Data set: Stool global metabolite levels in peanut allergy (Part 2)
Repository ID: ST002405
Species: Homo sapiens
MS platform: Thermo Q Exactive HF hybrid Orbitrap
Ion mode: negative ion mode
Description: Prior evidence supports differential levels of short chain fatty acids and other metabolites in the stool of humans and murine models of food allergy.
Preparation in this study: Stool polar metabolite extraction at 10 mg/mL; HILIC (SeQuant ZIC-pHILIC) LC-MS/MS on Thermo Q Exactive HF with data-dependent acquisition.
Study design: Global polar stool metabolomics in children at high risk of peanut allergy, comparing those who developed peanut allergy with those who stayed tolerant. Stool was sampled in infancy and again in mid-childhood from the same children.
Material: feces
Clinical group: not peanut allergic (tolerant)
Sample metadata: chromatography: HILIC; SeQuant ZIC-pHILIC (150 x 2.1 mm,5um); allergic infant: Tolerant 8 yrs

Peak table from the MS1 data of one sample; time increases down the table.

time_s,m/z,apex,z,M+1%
489,114.935,4.6e4,-,-
489,447.118,4.5e4,-,-
491,193.017,1.7e5,-,-
491,176.002,1.6e5,-,-
491,329.055,1.1e5,-,-
491,116.049,8.7e4,-,-
491,91.039,8.3e4,-,-
491,288.072,6.2e4,-,-
491,96.969,5.6e4,-,-
491,335.062,5.3e4,-,-
491,113.023,5.2e4,-,-
491,150.079,5.1e4,-,-
491,433.102,5.1e4,-,-
491,391.092,5.0e4,-,-
491,526.178,4.9e4,-,-
491,100.039,4.6e4,-,-
491,96.976,4.4e4,-,-
493,328.071,1.5e5,-,-
493,102.055,4.6e4,-,-
493,232.072,4.5e4,-,-
493,148.011,4.4e4,-,-
493,98.024,4.2e4,-,-
495,223.061,1.6e5,1,14
495,301.166,1.5e5,-,-
495,180.066,1.3e5,-,-
495,150.039,1.1e5,-,-
495,427.139,7.4e4,-,-
495,219.051,5.7e4,-,-
495,392.120,4.8e4,-,-
495,138.019,4.7e4,-,-
495,125.994,4.7e4,-,-
495,135.044,4.3e4,-,-
495,187.060,4.2e4,-,-
495,188.993,4.0e4,-,-
496,94.029,1.2e5,-,-
496,449.097,1.0e5,-,-
496,176.056,9.9e4,-,-
496,351.076,7.5e4,-,-
496,187.061,6.0e4,-,-
496,215.092,5.1e4,-,-
